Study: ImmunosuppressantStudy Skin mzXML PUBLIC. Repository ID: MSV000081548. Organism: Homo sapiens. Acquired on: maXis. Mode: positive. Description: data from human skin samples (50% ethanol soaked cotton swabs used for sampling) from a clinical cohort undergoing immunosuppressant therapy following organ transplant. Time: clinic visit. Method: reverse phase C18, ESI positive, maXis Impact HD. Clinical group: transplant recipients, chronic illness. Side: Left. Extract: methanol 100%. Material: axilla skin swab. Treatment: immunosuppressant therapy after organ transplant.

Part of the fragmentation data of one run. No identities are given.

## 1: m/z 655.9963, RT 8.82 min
strong (>30%): 115.1120 117.0909 173.1530
medium (5-30%): 174.1566 175.1329 231.1952 233.1740 311.2189 369.2607 371.2401 387.2703 427.3024 429.2820 445.3123 485.3424 487.3220 543.3859 601.4290

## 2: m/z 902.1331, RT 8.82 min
strong (>30%): 902.1339
medium (5-30%): 115.1123 173.1523 185.1331 214.1544 231.1947 429.2811 899.6581
weak (<5%): 117.0904 174.1577 233.1727 243.1765 289.2368 369.2619 427.3064 485.3425 487.3222 543.3808

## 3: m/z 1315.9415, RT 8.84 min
strong (>30%): 1315.9398
medium (5-30%): 173.1529
weak (<5%): 115.1108 117.0899 118.1002 157.1216 174.1572 175.1337 176.1381 231.1933 232.1990 233.1721 289.2383 669.9578 1310.9835 1311.9791 1312.9889 1314.0038

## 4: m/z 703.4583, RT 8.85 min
strong (>30%): 669.4653 669.9670 670.4672
medium (5-30%): 670.9700 671.4703

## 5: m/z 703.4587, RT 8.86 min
strong (>30%): 669.4650 669.9666 670.4670
medium (5-30%): 670.9683
weak (<5%): 669.6144 670.3678 671.4799 700.4878

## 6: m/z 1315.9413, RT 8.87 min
strong (>30%): 1315.9421
medium (5-30%): 173.1513
weak (<5%): 115.1130 118.0981 174.1564 233.1725 247.1908 260.1014 289.2542 669.4733 669.9638 670.4640 835.5113 1310.9835 1311.9941 1312.8463 1312.9924 1313.9698

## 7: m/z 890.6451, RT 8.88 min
strong (>30%): 115.1116 173.1538 231.1960
medium (5-30%): 116.1141 117.0898 133.0865 174.1597 175.1347 185.1360 191.1655 233.1748 313.2018 369.2600 371.2371 445.3184 487.3241 543.3895 669.4696

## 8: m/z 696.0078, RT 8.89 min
strong (>30%): 115.1122 173.1533 231.1947
medium (5-30%): 115.0753 117.0904 175.1330 233.1740 347.2795 369.2602 371.2396 429.2805 445.3151 447.2916 485.3435 487.3208 601.4312 669.4617 669.9657

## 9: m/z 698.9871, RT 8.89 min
strong (>30%): 698.9870
medium (5-30%): 173.1530
weak (<5%): 115.1105 117.0894 185.1360 231.1953 289.2388 311.2196 369.2617 371.2393 427.2986 429.2826 445.3120 487.3215 543.3885 669.4641 669.9680 670.4650

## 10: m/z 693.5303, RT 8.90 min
strong (>30%): 115.1119 117.0911 173.1535 231.1942
medium (5-30%): 115.0769 174.1572 175.1329 233.1747 311.2189 369.2596 371.2404 387.2708 429.2821 445.3120 485.3448 543.3862 621.4177 679.4581

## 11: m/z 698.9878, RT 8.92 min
strong (>30%): 698.9885
weak (<5%): 115.1118 173.1534 214.1540 231.1948 369.2597 371.2399 429.2824 487.3239

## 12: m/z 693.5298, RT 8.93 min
strong (>30%): 115.1122 117.0911 173.1534 231.1945
medium (5-30%): 174.1567 175.1328 185.1341 214.1545 233.1737 289.2362 311.2184 369.2597 371.2390 387.2702 427.3017 429.2812 487.3246 679.4592

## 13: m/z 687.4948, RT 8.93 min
strong (>30%): 115.1118 117.0918 173.1531
medium (5-30%): 174.1563 175.1335 231.1947 233.1731 255.1559 311.2174 313.1958 369.2590 371.2383 387.2703 429.2817 445.3127 485.3459 487.3236 543.3870

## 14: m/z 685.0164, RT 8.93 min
strong (>30%): 115.1120 117.0910 173.1533 231.1945
medium (5-30%): 174.1572 175.1320 233.1726 255.1573 311.2188 369.2614 371.2400 387.2717 429.2811 445.3120 487.3234 543.3840 561.3937 601.4272

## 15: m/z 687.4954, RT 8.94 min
strong (>30%): 115.1117 117.0913 173.1532
medium (5-30%): 174.1560 175.1323 231.1952 233.1733 311.2190 369.2596 371.2397 387.2712 427.3029 429.2815 445.3119 485.3462 487.3239 503.3539 543.3878

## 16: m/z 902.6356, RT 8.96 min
strong (>30%): 902.6337
medium (5-30%): 115.1120 173.1532 174.1569 214.1558 231.1957 289.2367 371.2411 429.2848 698.4818 899.1552
weak (<5%): 117.0909 185.1348 369.2612 427.3012 487.3213 698.9897 900.1508

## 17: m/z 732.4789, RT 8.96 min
strong (>30%): 698.4860 698.9882 699.4898
medium (5-30%): 699.9892
weak (<5%): 175.1303 700.4916

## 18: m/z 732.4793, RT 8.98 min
strong (>30%): 698.4861 698.9871 699.4893
medium (5-30%): 699.9888
weak (<5%): 700.4937

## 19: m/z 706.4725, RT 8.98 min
strong (>30%): 706.4717
medium (5-30%): 97.0632 117.0902 173.1548 174.1555 234.0510 436.9863
weak (<5%): 87.0473 133.9886 213.0940 234.1820 272.1205 285.8199 307.1029 360.8943 476.2679 624.4726 687.7316

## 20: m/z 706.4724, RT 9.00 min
strong (>30%): 706.4714
medium (5-30%): 115.1130 117.0876 173.1512
weak (<5%): 87.9806 161.0979 184.8904 235.1337 250.0576 261.9545 289.1369 305.1112 318.8813 457.7787 561.3460 580.3672 704.1221 704.4926

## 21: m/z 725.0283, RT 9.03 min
strong (>30%): 115.1111 117.0915 173.1533 231.1965 698.4830 698.9875
medium (5-30%): 157.1205 174.1581 175.1342 231.1551 233.1742 311.2197 369.2596 371.2385 427.3033 619.4470 679.4625 699.9872

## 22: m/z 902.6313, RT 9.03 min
strong (>30%): 902.6287
medium (5-30%): 115.1105 117.0898 173.1527 175.1334 231.1926 233.1725 311.2227 389.2498 427.2972 429.2826 447.2906 621.4181 679.4609 698.4863 699.4935 737.4982 738.4896

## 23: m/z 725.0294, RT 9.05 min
strong (>30%): 115.1118 173.1535 231.1956
medium (5-30%): 117.0907 174.1581 175.1325 185.1348 214.1543 233.1739 255.1560 289.2369 369.2606 371.2397 387.2703 427.3034 429.2802 487.3224 698.4862

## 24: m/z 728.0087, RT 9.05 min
strong (>30%): 728.0085
medium (5-30%): 173.1532
weak (<5%): 115.1121 117.0900 185.1340 214.1543 231.1958 255.1573 311.2179 369.2618 371.2375 387.2701 429.2827 485.3460 543.3868 545.3631 698.4871 698.9878

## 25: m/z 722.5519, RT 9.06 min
strong (>30%): 115.1126 173.1535 231.1948
medium (5-30%): 117.0911 174.1567 175.1337 214.1540 233.1751 313.1964 369.2611 371.2386 387.2701 427.3018 429.2831 445.3151 485.3415 487.3238 659.4725

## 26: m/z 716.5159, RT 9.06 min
strong (>30%): 115.1132 117.0909 173.1530 231.1964
medium (5-30%): 174.1577 175.1328 233.1739 311.2218 369.2590 371.2382 387.2660 427.3032 429.2800 485.3416 487.3256 545.3599 601.4299 659.4662

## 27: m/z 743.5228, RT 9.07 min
strong (>30%): 117.0916 175.1344 233.1741 313.1967 331.2074 342.2170 389.2491 438.7965 447.2977 467.3070 496.3260 505.3372 525.3475 525.8524 563.3714 641.4284 679.4547 737.5021

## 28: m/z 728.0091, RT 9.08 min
strong (>30%): 728.0099
weak (<5%): 115.1124 117.0909 173.1533 185.1336 214.1547 231.1943 369.2615 371.2404 429.2819

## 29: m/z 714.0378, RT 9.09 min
strong (>30%): 115.1115 117.0911 173.1529 231.1948
medium (5-30%): 115.0762 174.1564 175.1322 233.1754 311.2189 369.2611 371.2411 387.2706 427.3017 429.2814 445.3152 485.3426 487.3217 543.3886

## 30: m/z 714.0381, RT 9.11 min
strong (>30%): 115.1117 117.0914 173.1536
medium (5-30%): 115.0768 174.1563 175.1326 231.1949 233.1748 311.2191 369.2603 371.2399 427.3032 429.2831 445.3146 485.3425 487.3233 543.3862 601.4284

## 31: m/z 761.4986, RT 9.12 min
strong (>30%): 727.5070 728.0078 728.5082
medium (5-30%): 729.0107 729.5113

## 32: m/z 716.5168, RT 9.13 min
strong (>30%): 115.1116 117.0914 173.1533
medium (5-30%): 174.1559 175.1328 231.1952 233.1746 255.1564 311.2188 369.2602 371.2397 387.2713 427.3024 429.2814 445.3130 485.3447 487.3219 543.3852

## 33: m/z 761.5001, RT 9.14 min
strong (>30%): 727.5066 728.0082 728.5089
medium (5-30%): 729.0118 729.5110
weak (<5%): 726.9614 727.6051

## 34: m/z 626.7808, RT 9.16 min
strong (>30%): 115.1104 117.0902 173.1532 175.1305 231.1966 311.2169 317.8846 369.2609 371.2371 387.2719 445.3040 447.2921 485.3530 487.3263 554.3704 601.4293 621.4169

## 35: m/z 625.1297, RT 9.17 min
strong (>30%): 173.1518 540.0056 622.0304 623.0303
medium (5-30%): 115.1115 117.0923 175.1340 231.1963 233.1748 291.2172 311.2208 369.2609 371.2450 408.2696 429.2798 447.2943 563.3750 621.4189

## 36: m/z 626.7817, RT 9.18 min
strong (>30%): 115.1121 117.0908 173.1539 231.1946 313.1948 369.2576 371.2395 429.2831 505.3364 563.3755 621.4145
medium (5-30%): 311.2141 387.2729 389.2482 438.2870 466.3186 485.3468 622.4185

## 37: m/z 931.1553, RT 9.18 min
strong (>30%): 931.1560
medium (5-30%): 115.1130 173.1533 231.1955 233.1756
weak (<5%): 117.0923 174.1567 185.1331 214.1553 243.1755 289.2378 311.2228 347.2810 369.2597 429.2800 928.1700 928.6755 929.1808

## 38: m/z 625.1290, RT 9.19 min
strong (>30%): 173.1530 447.2904 621.4188 622.0292 623.0329
medium (5-30%): 115.0741 115.1124 117.0900 231.1921 233.1777 255.1582 369.2603 371.2401 389.2499 429.2847 503.3528 505.3327 540.0057

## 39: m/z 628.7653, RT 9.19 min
strong (>30%): 628.7651
medium (5-30%): 115.1114 117.0913 173.1536 231.1983 371.2417 389.2492 429.2837 447.2874 505.3351 563.3790 621.4194
weak (<5%): 311.2165 387.2406 495.3396

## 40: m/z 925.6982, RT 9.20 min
strong (>30%): 173.1533 231.1947
medium (5-30%): 115.1118 117.0913 174.1572 175.1322 214.1557 232.1982 233.1744 289.2377 347.2785 349.2568 369.2596 371.2405 387.2695 429.2829 727.5046 733.5121

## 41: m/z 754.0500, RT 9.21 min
strong (>30%): 173.1532 231.1939
medium (5-30%): 115.1128 117.0926 174.1576 175.1322 185.1330 214.1532 232.1983 233.1758 369.2614 371.2430 429.2811 445.3121 487.3241 727.5054 728.0115 728.5082

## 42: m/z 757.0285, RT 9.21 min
strong (>30%): 757.0301
medium (5-30%): 173.1529 727.5054 728.0087
weak (<5%): 115.1122 117.0912 174.1566 185.1351 214.1555 231.1942 233.1750 369.2593 371.2410 427.3022 429.2814 487.3219 728.5098 755.5236

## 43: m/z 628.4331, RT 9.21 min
strong (>30%): 628.4321
medium (5-30%): 173.1529 369.2612 427.2997 621.4146
weak (<5%): 117.0907 214.1560 311.2187 371.2398 389.2517 408.2766 409.2681 429.2819 447.2943 485.3491 487.3259

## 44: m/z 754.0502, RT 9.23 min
strong (>30%): 115.1115 173.1537 231.1949
medium (5-30%): 117.0912 174.1574 175.1331 185.1341 214.1548 233.1741 243.1756 289.2370 311.2182 369.2601 371.2394 427.3028 429.2826 445.3127 485.3443

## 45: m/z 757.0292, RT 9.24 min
strong (>30%): 757.0303
weak (<5%): 115.1119 117.0913 173.1533 174.1575 185.1341 214.1552 231.1952 289.2352 311.2201 369.2607 371.2404 429.2803 485.3449 487.3236

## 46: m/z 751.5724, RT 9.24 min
strong (>30%): 115.1121 173.1533 231.1946
medium (5-30%): 117.0913 174.1570 175.1323 185.1345 214.1549 233.1742 289.2363 311.2188 347.2764 369.2612 371.2390 387.2719 429.2823 485.3440 487.3238

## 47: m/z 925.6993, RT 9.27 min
strong (>30%): 115.1115 173.1536 231.1939
medium (5-30%): 117.0912 174.1556 175.1332 185.1339 214.1576 233.1737 243.1780 289.2373 311.2184 369.2599 371.2395 429.2818 485.3421 756.5284 757.0286

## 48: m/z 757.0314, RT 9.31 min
strong (>30%): 757.0327
weak (<5%): 115.1120 117.0909 173.1536 174.1569 185.1341 214.1549 231.1951 289.2366 311.2196 369.2612 371.2396 429.2816

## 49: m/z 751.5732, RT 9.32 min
strong (>30%): 115.1119 173.1537 231.1950
medium (5-30%): 117.0913 174.1562 175.1327 185.1339 214.1552 233.1742 289.2361 311.2187 369.2603 371.2402 427.3021 429.2822 445.3124 487.3240 543.3864

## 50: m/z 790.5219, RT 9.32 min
strong (>30%): 756.5267 757.0297 757.5323
medium (5-30%): 758.0330 758.5403
weak (<5%): 759.0339

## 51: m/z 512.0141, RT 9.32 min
strong (>30%): 512.0157
medium (5-30%): 184.8847 195.9711 197.1138 209.0406 237.1228 267.1240 311.2256 447.2933 488.3252 505.3364

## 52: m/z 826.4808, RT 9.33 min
strong (>30%): 756.5273 757.0253 757.5276
medium (5-30%): 124.0867 252.1879 289.1967 564.3219 735.1052 750.5138 756.9634 757.3160 757.8038 758.0273 758.5257 764.5122 774.4944 822.5529 822.5928

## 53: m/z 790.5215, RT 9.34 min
strong (>30%): 756.5267 757.0298 757.5311
medium (5-30%): 758.0308 758.5372
weak (<5%): 756.4457 756.9130 757.2163 759.0418 765.1951 787.0519 787.5344

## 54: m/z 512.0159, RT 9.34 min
strong (>30%): 512.0156
medium (5-30%): 163.0730 195.9691 233.2413 273.1695 344.2187 369.2599 387.2748 389.2495 437.2362 445.3120 468.8179 505.3398 506.3482

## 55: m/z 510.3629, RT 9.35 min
strong (>30%): 132.9832 152.9609 169.0418 197.0734 237.1045 252.0298 256.2872 267.1176 349.8315 351.1812 369.2603 371.2404 387.2723 408.2834 430.2809 437.3340 445.3159 485.3456

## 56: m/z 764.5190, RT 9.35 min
strong (>30%): 764.5185
medium (5-30%): 117.0911 175.1328 233.1737 380.2487 389.2504 408.2512 409.2665 438.2899 447.2919 467.3091 467.8068 496.3310 505.3333 554.3736 563.3751 737.4959 762.5123

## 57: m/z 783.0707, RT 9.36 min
strong (>30%): 115.1124 117.0903 173.1534 231.1953 756.5297 757.0275
medium (5-30%): 157.1222 175.1321 185.1353 233.1759 251.1905 255.1574 369.2596 387.2704 417.2534 427.3026 429.2792 757.5326

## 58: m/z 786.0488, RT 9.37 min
strong (>30%): 786.0507
medium (5-30%): 173.1534 756.5266 757.0291 757.5304
weak (<5%): 115.1117 117.0921 174.1588 231.1936 233.1755 289.2375 311.2159 369.2627 429.2834 445.3165 675.4550 737.5023 758.0329

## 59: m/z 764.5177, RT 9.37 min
strong (>30%): 764.5220
medium (5-30%): 117.0909 173.1590 175.1318 380.7472 389.2487 409.2642 409.7682 438.2875 447.2942 467.3144 467.8103 496.3311 505.3333 563.3755 621.4199 679.4656 680.4660

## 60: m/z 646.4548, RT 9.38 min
strong (>30%): 117.0902 313.1958 389.2505 409.2598 409.7699 438.7881 447.2926 448.2995 505.3330 525.8532 563.3774 621.4150
medium (5-30%): 175.1338 233.1728 331.2086 351.2301 438.2822 603.4061

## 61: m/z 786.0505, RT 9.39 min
strong (>30%): 786.0508
medium (5-30%): 173.1535
weak (<5%): 115.1116 117.0921 174.1576 185.1330 214.1535 231.1964 255.1559 289.2362 369.2597 371.2387 427.2998 429.2812 487.3236 543.3856 756.5241 757.0300

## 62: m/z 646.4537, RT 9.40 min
strong (>30%): 115.0744 117.0909 173.1531 175.1333 233.1734 313.1996 331.2071 371.2367 389.2526 438.2895 438.7811 447.2925 448.2927 487.3236 496.3341 505.3292 563.3737 621.4142

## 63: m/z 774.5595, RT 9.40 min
strong (>30%): 115.1110 173.1525 231.1949 371.2402
medium (5-30%): 117.0914 118.0959 174.1519 175.1326 233.1743 255.1568 369.2597 387.2707 429.2801 430.2779 485.3478 487.3199 543.3843 677.4792

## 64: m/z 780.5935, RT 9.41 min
strong (>30%): 115.1121 117.0910 173.1535 231.1953
medium (5-30%): 174.1559 175.1325 185.1331 214.1542 233.1741 289.2359 311.2173 347.2791 369.2607 371.2401 387.2688 429.2806 445.3102 487.3242

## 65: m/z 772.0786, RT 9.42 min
strong (>30%): 115.1121 173.1535
medium (5-30%): 117.0911 174.1553 175.1323 231.1952 233.1736 249.2035 289.2357 313.1982 369.2616 371.2402 387.2705 427.3057 429.2805 485.3446 487.3268 601.4353

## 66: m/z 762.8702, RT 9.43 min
strong (>30%): 115.0746 117.0902 157.1248 175.1330 233.1755 313.1975 389.2514 409.2604 438.2857 447.2939 467.8122 496.3246 505.3328 525.3467 563.3744 621.4114 679.4623 737.5002

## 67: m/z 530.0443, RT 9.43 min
strong (>30%): 173.1532 231.1973 233.1743 312.2213 368.9463 369.2587 371.2442 408.2710 427.3006 429.2806 447.2959 525.3604

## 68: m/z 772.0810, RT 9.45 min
strong (>30%): 115.1121 173.1538
medium (5-30%): 117.0912 174.1561 175.1330 231.1954 233.1743 255.1582 289.2369 311.2176 369.2597 371.2391 387.2701 429.2823 543.3829 601.4255 619.4370 770.5234

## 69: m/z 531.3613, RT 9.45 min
strong (>30%): 531.3613
medium (5-30%): 115.1128 118.0938 173.1529 311.2184 387.2634 447.2982 487.3183 505.3341
weak (<5%): 86.0636 332.2430 389.2426 409.2901 436.2542 485.3469

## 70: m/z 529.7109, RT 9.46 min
strong (>30%): 115.1124 117.0913 173.1533 195.9705 233.1769 235.9592 311.2189 313.2024 371.2372 379.2598 386.9630 429.2749 430.2824 445.3117 447.2938 487.3113 505.3297

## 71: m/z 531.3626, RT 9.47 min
strong (>30%): 531.3624
medium (5-30%): 115.1135 173.1519 174.1601 387.2749 388.2708 445.3123 485.3405 487.3175 505.3304
weak (<5%): 311.2207 371.2420 429.2861

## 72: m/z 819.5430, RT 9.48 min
strong (>30%): 785.5481 786.0510 786.5517
medium (5-30%): 787.0544 787.5538
weak (<5%): 764.8567 772.0198 786.4602 796.5432

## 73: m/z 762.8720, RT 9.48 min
strong (>30%): 117.0903 175.1320 331.2076 389.2519 409.2660 438.2896 447.2910 467.3099 467.8146 505.3374 525.3467 525.8568 563.3782 583.3949 621.4216 679.4554 680.4741 737.5012

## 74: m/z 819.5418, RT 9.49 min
strong (>30%): 785.5502 786.0506 786.5534
medium (5-30%): 787.0518 787.5511
weak (<5%): 786.1779 797.0322
